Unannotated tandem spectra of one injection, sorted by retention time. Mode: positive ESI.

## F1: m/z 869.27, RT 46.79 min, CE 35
mz	RA
707.10	100
369.01	79
813.89	32
825.34	31
671.31	29
843.29	24
850.50	20
810.39	20
852.05	19
672.44	19
699.26	18
833.14	18
488.04	17
446.07	16
819.53	15
583.39	15
367.54	14
730.33	13
501.19	12
527.33	12
868.87	12
545.30	10
803.30	9
836.36	8
700.51	7
351.16	7
387.92	7
408.99	7

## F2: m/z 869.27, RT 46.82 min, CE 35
mz	RA
706.79	100
707.40	77
852.37	73
369.07	38
501.22	37
779.84	32
339.21	29
851.12	28
489.54	24
850.34	20
545.30	20
794.93	18
748.18	15
715.41	15
557.40	13
488.12	13
531.54	13
671.08	13
672.37	12
797.64	12
622.16	11
546.76	10
654.95	10
390.91	9
670.17	9
807.17	9
383.87	8
443.41	7

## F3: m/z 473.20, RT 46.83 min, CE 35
mz	RA
225.11	100
455.30	77
297.16	48
164.99	48
429.18	43
235.25	35
207.01	32
437.14	31
321.01	28
369.11	24
454.65	24
330.11	23
189.07	20
357.04	19
358.44	18
456.47	17
397.51	14
376.28	13
181.05	13
443.11	10
274.56	10
385.40	9
444.88	9
191.08	8
411.15	8
458.46	8
424.74	8
331.35	8

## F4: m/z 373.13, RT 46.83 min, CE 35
mz	RA
355.09	100
343.08	93
218.99	24
325.04	13
329.06	6
313.10	4
366.65	3
341.23	3
349.31	2
336.68	2

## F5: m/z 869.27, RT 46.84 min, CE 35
mz	RA
707.98	100
848.71	50
776.45	49
825.85	37
369.33	30
697.98	29
706.66	26
684.17	23
833.14	19
401.02	18
760.59	14
549.51	14
821.02	14
806.88	14
690.28	13
832.17	11
368.04	10
657.89	10
340.38	9
617.14	9
396.42	9
817.76	9
672.31	8
528.30	8
489.09	7
474.45	7
702.46	6
419.09	5

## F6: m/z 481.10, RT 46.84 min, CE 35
mz	RA
463.15	100
445.29	39
350.17	38
432.91	31
421.88	27
146.00	25
417.38	23
435.35	19
357.36	19
419.25	16
462.26	16
398.87	15
421.20	15
447.65	15
382.40	13
476.14	12
379.22	12
358.50	12
380.95	11
307.17	11
396.99	11
395.28	11
436.28	10
336.19	9
204.22	9
322.29	8
164.96	8
275.34	7

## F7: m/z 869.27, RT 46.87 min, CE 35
mz	RA
706.86	100
840.62	30
339.08	25
834.92	19
545.01	14
736.53	13
369.12	12
351.11	11
824.88	10
609.58	8
850.38	8
577.30	8
423.15	8
814.80	7
659.20	7
501.05	7
769.55	7
832.63	7
552.50	6
846.46	6
491.21	6
490.15	6
282.22	6
401.03	5
636.90	5
837.21	5
388.76	5
797.20	5

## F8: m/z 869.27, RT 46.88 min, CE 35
mz	RA
708.36	100
834.45	41
707.64	40
369.91	37
851.66	36
350.99	32
546.37	31
817.39	30
852.34	27
778.76	24
645.12	20
706.02	14
826.37	13
764.38	13
416.26	13
521.35	12
488.32	12
673.03	12
355.25	11
722.53	11
740.52	10
339.03	10
385.33	9
747.31	9
694.18	8
545.06	8
623.27	6
339.84	6

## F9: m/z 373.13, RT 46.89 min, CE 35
mz	RA
355.13	100
343.09	83
218.94	26
325.15	10
201.02	6
342.47	5
313.14	4
337.09	3
231.11	3

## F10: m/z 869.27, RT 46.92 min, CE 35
mz	RA
708.04	100
785.10	69
826.25	54
785.76	53
850.24	49
693.79	45
852.40	39
848.48	35
391.97	33
846.97	33
557.40	32
739.60	30
797.99	22
725.74	21
689.09	17
819.90	16
672.35	15
836.02	14
566.68	14
545.82	13
657.68	13
384.04	11
838.33	11
321.84	11
543.22	11
823.75	10
314.09	8
707.31	7

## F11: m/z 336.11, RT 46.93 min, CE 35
mz	RA
159.95	100
161.05	3
131.98	2

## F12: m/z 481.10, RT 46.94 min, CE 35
mz	RA
463.22	100
350.03	82
433.14	58
437.16	51
453.65	38
462.34	35
146.06	35
308.51	32
446.34	25
318.23	25
445.12	20
289.00	16
188.15	14
401.04	14
464.35	14
233.16	12
452.41	12
451.13	12
335.66	12
449.07	12
190.81	11
355.24	11
369.07	11
301.15	11
322.17	10
333.12	10
269.02	10
160.87	10

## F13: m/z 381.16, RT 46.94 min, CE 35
mz	RA
336.03	100
160.06	19
363.19	3

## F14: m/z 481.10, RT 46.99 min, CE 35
mz	RA
462.79	100
419.15	26
145.87	20
355.34	19
432.47	17
427.30	16
433.24	14
395.34	14
314.48	13
166.91	12
463.76	10
444.95	9
318.22	8
357.18	8
227.16	8
306.27	8
273.17	7
466.16	7
365.54	7
400.13	7
184.34	6
339.16	6
410.22	6
337.50	6
351.35	6
206.97	6
140.83	5
308.87	5

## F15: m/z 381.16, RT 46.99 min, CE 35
mz	RA
335.99	100
159.94	13
363.20	2

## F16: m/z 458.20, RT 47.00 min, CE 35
mz	RA
326.93	100
440.03	28
164.92	17
412.12	11
136.96	10
147.00	10
309.04	8
278.10	7
296.05	6
250.10	5
414.12	3
282.04	2
421.64	2

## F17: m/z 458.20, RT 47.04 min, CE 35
mz	RA
327.06	100
440.11	22
164.98	16
296.05	10
136.96	7
411.86	7
146.86	7
278.12	6
309.17	5
282.08	2

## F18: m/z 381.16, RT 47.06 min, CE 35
mz	RA
336.04	100
160.07	14
363.25	2

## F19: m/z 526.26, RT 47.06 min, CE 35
mz	RA
367.09	100
302.04	15
284.07	8
508.13	6
221.01	5
319.97	3

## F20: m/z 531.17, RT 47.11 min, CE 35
mz	RA
369.01	100
206.95	73
351.05	32
174.92	8
512.84	3

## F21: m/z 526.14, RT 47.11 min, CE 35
mz	RA
367.03	100
302.09	7
508.17	6
220.93	5
284.05	3
237.85	2
160.01	2

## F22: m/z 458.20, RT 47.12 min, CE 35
mz	RA
326.96	100
440.07	31
164.87	19
412.07	12
136.95	9
278.18	8
309.11	8
295.97	7
146.85	7
250.08	3

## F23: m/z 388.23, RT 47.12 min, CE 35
mz	RA
248.85	100
370.51	36
231.03	23
144.98	9
307.34	7
379.23	4
230.34	4
381.32	3
126.88	3
265.96	3
352.61	2
356.04	2
324.83	2

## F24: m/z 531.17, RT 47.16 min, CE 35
mz	RA
369.00	100
206.97	72
351.08	31
174.96	8
291.07	3

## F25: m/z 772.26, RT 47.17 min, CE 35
mz	RA
531.03	100
368.92	46
754.95	17
352.98	12
718.37	12
522.53	12
351.10	9
401.28	8
678.06	8
716.75	8
390.31	7
551.33	7
506.35	6
665.18	6
727.77	6
739.67	6
656.24	5
708.81	5
697.71	5
291.83	5
282.33	5
332.99	4
501.17	4
643.27	4
743.40	4
753.03	4
646.16	3
354.74	3

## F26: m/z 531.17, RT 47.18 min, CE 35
mz	RA
370.01	100
206.98	59
208.00	47
369.00	36
352.02	30
351.04	13
174.96	11
292.09	3
175.93	2

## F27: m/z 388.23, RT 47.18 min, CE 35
mz	RA
248.94	100
371.04	16
370.33	15
231.03	12
144.89	11
126.93	5
265.99	2
383.16	2

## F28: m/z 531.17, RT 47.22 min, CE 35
mz	RA
369.01	100
207.02	71
351.06	32
174.93	9
225.04	2

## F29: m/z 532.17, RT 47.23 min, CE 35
mz	RA
370.10	100
206.98	72
369.17	63
207.98	58
352.12	35
351.12	14
175.00	12
292.13	3
176.03	2

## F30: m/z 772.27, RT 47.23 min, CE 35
mz	RA
531.02	100
369.13	40
351.15	15
736.75	7
638.15	6
753.21	6
542.24	5
679.95	3
754.23	3
617.91	3
713.60	3
639.26	2
726.12	2
643.55	2
739.22	2
584.27	2
728.38	2

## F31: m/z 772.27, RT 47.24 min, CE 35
mz	RA
755.17	100
531.90	80
744.89	52
705.38	48
325.16	48
531.11	47
368.95	35
512.74	31
611.20	31
726.22	31
729.32	28
741.46	24
717.22	24
737.01	24
597.07	21
536.23	20
351.27	17
528.80	15
639.03	14
464.11	14
554.94	13
564.15	12
524.43	12
370.31	12
725.56	12
606.39	12
676.53	11
559.32	11

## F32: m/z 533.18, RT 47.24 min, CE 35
mz	RA
206.96	100
371.03	95
370.16	57
369.03	45
208.01	40
208.97	33
353.12	32
350.99	16
352.08	12
174.93	9
175.99	4
515.14	4
224.95	3
249.11	2

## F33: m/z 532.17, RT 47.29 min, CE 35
mz	RA
370.07	100
206.97	57
208.01	47
369.04	42
352.06	31
351.06	12
174.94	11

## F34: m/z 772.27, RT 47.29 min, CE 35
mz	RA
531.01	100
369.00	27
351.02	11
753.13	8
374.92	3

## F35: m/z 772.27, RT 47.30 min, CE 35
mz	RA
530.79	100
531.84	82
369.08	68
560.07	50
370.29	47
682.02	32
469.23	28
736.22	24
652.67	23
506.03	23
443.13	23
729.03	20
352.14	18
755.54	18
596.20	17
387.07	16
569.17	14
294.81	13
467.20	13
699.20	13
686.47	13
344.10	11
222.32	11
555.69	10
627.18	10
466.31	10
566.52	10
756.61	9

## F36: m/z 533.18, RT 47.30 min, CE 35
mz	RA
371.01	100
206.97	96
370.20	55
369.02	41
208.97	38
207.98	34
352.99	32
351.01	18
352.10	14
174.99	8
293.16	3
515.27	2

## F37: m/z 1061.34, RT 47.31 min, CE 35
mz	RA
530.95	100
369.04	76
899.05	57
692.69	28
975.57	15
896.75	11
575.03	8
621.30	7
1030.38	7
1061.08	6
816.33	5
813.53	5
1013.42	5
696.37	5
883.49	4
863.38	4
350.88	4
465.54	4
900.29	4
897.85	4
736.91	3
667.68	3
832.95	3
855.01	3
315.21	3
860.55	2

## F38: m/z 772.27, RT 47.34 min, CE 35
mz	RA
532.09	100
737.54	82
751.06	70
695.03	68
755.28	61
530.89	44
369.06	36
754.21	34
579.83	34
370.00	27
753.00	25
404.55	23
332.24	22
613.72	21
371.56	21
624.31	19
532.93	16
685.93	15
729.10	13
542.38	13
513.54	12
478.02	8
510.04	7

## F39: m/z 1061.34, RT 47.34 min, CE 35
mz	RA
369.12	100
530.95	38
899.17	34
575.19	15
856.66	11
783.50	9
784.39	8
787.58	8
421.38	7
891.89	6
332.65	6
995.13	5
707.33	5
936.16	5
932.15	4
921.50	4
1025.07	3
435.32	3
491.89	3
831.04	2
872.14	2
296.25	2

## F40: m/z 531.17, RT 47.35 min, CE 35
mz	RA
371.07	100
206.98	79
370.00	41
369.03	38
208.98	36
208.01	32
353.06	30
351.01	11
174.96	9
352.07	9
175.97	3

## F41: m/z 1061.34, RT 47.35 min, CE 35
mz	RA
368.97	100
919.13	61
783.96	45
900.10	41
351.00	35
531.16	34
979.80	30
818.56	21
737.97	20
757.06	18
984.17	17
675.93	16
495.97	13
532.31	13
862.77	13
397.01	12
729.44	11
801.24	11
674.25	9
398.26	9
478.14	8
315.36	7
652.28	7
731.22	7
736.44	6
881.81	4

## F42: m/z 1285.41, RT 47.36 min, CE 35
mz	RA
1256.07	100
1061.26	47
1212.14	11
1266.20	11

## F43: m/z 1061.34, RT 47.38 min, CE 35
mz	RA
899.15	100
369.23	59
530.96	43
736.79	24
898.44	20
783.84	18
950.58	17
919.23	16
956.28	14
941.44	12
756.16	9
928.31	9
912.92	8
525.38	8
677.52	7
801.56	7
1043.42	7
397.14	7
710.44	7
861.55	6
1041.26	6
821.98	5
339.27	5
981.34	5
924.30	5
1001.19	5
784.57	5
535.46	5

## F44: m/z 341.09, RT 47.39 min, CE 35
mz	RA
206.94	100
323.16	11
176.99	8
176.01	4
175.06	2

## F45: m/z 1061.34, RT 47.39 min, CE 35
mz	RA
369.13	100
900.17	78
998.89	48
736.86	47
530.85	46
784.13	45
901.14	37
885.49	32
370.16	31
882.34	30
758.95	28
718.29	27
785.71	21
898.97	19
941.22	18
985.22	17
941.92	16
907.22	16
525.11	16
1030.46	14
658.19	13
741.28	13
838.24	10
676.17	9
894.36	9
754.25	8
402.84	7

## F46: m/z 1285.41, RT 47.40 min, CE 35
mz	RA
1267.52	100
1142.40	100
1266.45	81
1257.72	41
614.30	36

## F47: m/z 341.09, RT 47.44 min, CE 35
mz	RA
206.98	100
323.06	10
177.00	7
175.92	5
205.93	4

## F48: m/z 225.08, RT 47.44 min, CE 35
mz	RA
207.01	100

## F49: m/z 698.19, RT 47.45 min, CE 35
mz	RA
679.37	100
656.50	70
664.93	55
680.25	52
517.76	17
623.77	16
416.95	15
206.96	15
340.78	14
634.30	13
635.63	13
470.46	13
666.32	12
498.99	11
330.34	11
325.10	9
662.07	9
487.08	9
369.11	9
652.31	8
570.24	8
501.06	8
513.11	7
404.43	7
322.34	7
364.43	7
357.55	6
301.81	6

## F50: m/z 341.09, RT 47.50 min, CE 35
mz	RA
206.94	100
323.17	6
175.93	5
176.98	5
205.94	4

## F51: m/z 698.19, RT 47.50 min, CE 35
mz	RA
679.30	100
206.94	85
357.48	78
691.14	72
355.33	67
323.31	54
650.24	48
664.95	46
659.90	42
517.27	40
277.22	36
661.20	35
259.78	32
523.51	30
668.05	29
585.40	24
564.25	24
369.26	21
590.03	21
382.98	20
478.62	20
680.68	20
393.46	19
535.56	19
536.54	19
663.38	18
391.04	17
356.05	17

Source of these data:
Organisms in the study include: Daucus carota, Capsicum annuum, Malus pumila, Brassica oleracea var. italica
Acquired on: LTQ-FT (Thermo Fisher Scientific)
Sample: isolate: KDRI2022_SE62_KP005; organism: Brassica rapa var. pekinensis; tissue: shoot
Title: LC-MS analysis of 15 vegetables and fruits
Repository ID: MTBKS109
